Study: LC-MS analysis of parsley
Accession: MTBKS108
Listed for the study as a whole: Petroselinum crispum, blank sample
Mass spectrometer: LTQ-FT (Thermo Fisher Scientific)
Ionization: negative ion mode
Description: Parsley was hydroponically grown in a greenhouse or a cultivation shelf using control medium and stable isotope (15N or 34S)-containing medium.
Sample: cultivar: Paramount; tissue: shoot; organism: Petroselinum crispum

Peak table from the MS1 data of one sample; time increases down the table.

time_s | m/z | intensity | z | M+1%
2957 | 1032.222 | 6.2e4 | 2 | 97
2957 | 565.214 | 5.3e4 | 1 | 27
2957 | 989.222 | 2.7e4 | 2 | 79
2957 | 931.252 | 2.6e4 | - | -
2957 | 1161.297 | 2.2e4 | 1 | 55
2959 | 1385.295 | 1.1e5 | 1 | 55
2959 | 1075.223 | 7.1e4 | 2 | 123
2959 | 1299.294 | 5.4e4 | 1 | 65
2959 | 691.262 | 3.0e4 | - | -
2959 | 1471.293 | 2.5e4 | 1 | 75
2959 | 587.141 | 2.4e4 | - | -
2959 | 1247.299 | 2.4e4 | 1 | 71
2959 | 1071.358 | 2.4e4 | - | -
2959 | 1101.369 | 2.1e4 | 1 | 67
2959 | 1103.254 | 2.1e4 | 1 | 69
2961 | 1103.217 | 8.0e4 | 2 | 111
2961 | 1060.218 | 7.8e4 | 2 | 109
2961 | 413.218 | 5.7e4 | 1 | 25
2961 | 1017.217 | 5.0e4 | 2 | 111
2961 | 735.642 | 4.7e4 | - | -
2961 | 1137.370 | 4.2e4 | 1 | 69
2961 | 736.124 | 2.7e4 | - | -
2961 | 695.349 | 2.6e4 | - | -
2961 | 1189.255 | 2.3e4 | 1 | 71
2963 | 692.140 | 1.2e5 | 2 | 61
2963 | 651.156 | 7.6e4 | 1 | 38
2963 | 459.224 | 6.1e4 | 1 | 20
2963 | 1193.359 | 5.5e4 | 1 | 60
2963 | 1107.358 | 5.4e4 | 1 | 61
2963 | 421.208 | 3.4e4 | - | -
2963 | 735.159 | 2.8e4 | 1 | 35
2963 | 735.165 | 2.3e4 | 1 | 42
2963 | 735.113 | 2.3e4 | - | -
2965 | 483.209 | 8.8e4 | - | -
2965 | 635.256 | 6.4e4 | 1 | 30
2965 | 457.208 | 2.1e4 | - | -
2967 | 905.440 | 4.1e4 | 1 | 35
2967 | 613.271 | 3.1e4 | 1 | 21
2969 | 993.290 | 7.5e4 | 1 | 56
2969 | 614.204 | 2.2e4 | - | -
2969 | 699.167 | 2.1e4 | 2 | 80
2971 | 484.212 | 2.7e4 | - | -
2973 | 663.193 | 1.2e5 | 1 | 27
2973 | 607.203 | 5.5e4 | 1 | 26
2973 | 789.283 | 3.9e4 | 1 | 55
2973 | 591.172 | 2.5e4 | 1 | 41
2973 | 539.213 | 2.1e4 | 1 | 44
2975 | 607.334 | 7.9e4 | 1 | 30
2975 | 1127.384 | 4.9e4 | 1 | 65
2975 | 609.146 | 4.3e4 | - | -
2975 | 552.767 | 2.2e4 | - | -
2975 | 933.268 | 2.1e4 | 1 | 52
2977 | 915.445 | 7.4e4 | 1 | 38
2977 | 510.219 | 4.3e4 | - | -
2977 | 777.224 | 3.0e4 | 1 | 47
2977 | 1381.878 | 2.1e4 | - | -
2979 | 489.198 | 7.7e4 | 1 | 26
2979 | 1183.375 | 4.4e4 | 1 | 61
2979 | 689.302 | 3.7e4 | 1 | 28
2979 | 563.141 | 2.8e4 | 1 | 33
2979 | 379.161 | 2.2e4 | - | -
2979 | 903.351 | 2.2e4 | 1 | 47
2981 | 633.183 | 2.3e4 | - | -
2988 | 691.151 | 1.2e5 | 1 | 34
2988 | 565.323 | 1.1e5 | 1 | 32
2988 | 711.308 | 6.9e4 | 1 | 35
2988 | 481.229 | 6.8e4 | - | -
2990 | 551.141 | 8.7e4 | 1 | 25
2990 | 703.282 | 6.1e4 | 1 | 32
2990 | 553.157 | 2.3e4 | - | -
2990 | 519.318 | 2.1e4 | - | -
2990 | 614.157 | 2.1e4 | - | -
2991 | 681.370 | 1.1e5 | 1 | 31
2991 | 419.192 | 4.2e4 | 1 | 24
2991 | 417.177 | 2.4e4 | - | -
2991 | 1067.327 | 2.2e4 | - | -
2994 | 653.172 | 5.0e4 | 1 | 24
2994 | 637.214 | 4.3e4 | 1 | 31
2994 | 513.155 | 3.0e4 | - | -
2994 | 614.167 | 2.3e4 | - | -
2996 | 481.172 | 5.6e4 | 1 | 20
2996 | 1125.275 | 5.5e4 | 1 | 67
2996 | 1009.320 | 3.2e4 | - | -
2996 | 999.280 | 2.7e4 | 1 | 59
2998 | 935.284 | 1.2e5 | 1 | 42
2998 | 575.141 | 7.7e4 | 1 | 32
2998 | 1069.248 | 4.0e4 | 1 | 42
2998 | 885.175 | 2.8e4 | 2 | 110
2998 | 905.274 | 2.7e4 | - | -
2998 | 541.193 | 2.5e4 | - | -
2998 | 421.208 | 2.3e4 | - | -
2998 | 1132.361 | 2.2e4 | - | -
3000 | 1197.260 | 1.2e5 | 1 | 56
3000 | 939.315 | 1.1e5 | 1 | 51
3000 | 690.952 | 2.9e4 | - | -
3000 | 625.308 | 2.4e4 | - | -
3000 | 737.270 | 2.4e4 | - | -
3002 | 753.392 | 6.2e4 | 1 | 49
3002 | 975.317 | 5.2e4 | 1 | 41
3002 | 626.120 | 4.7e4 | - | -
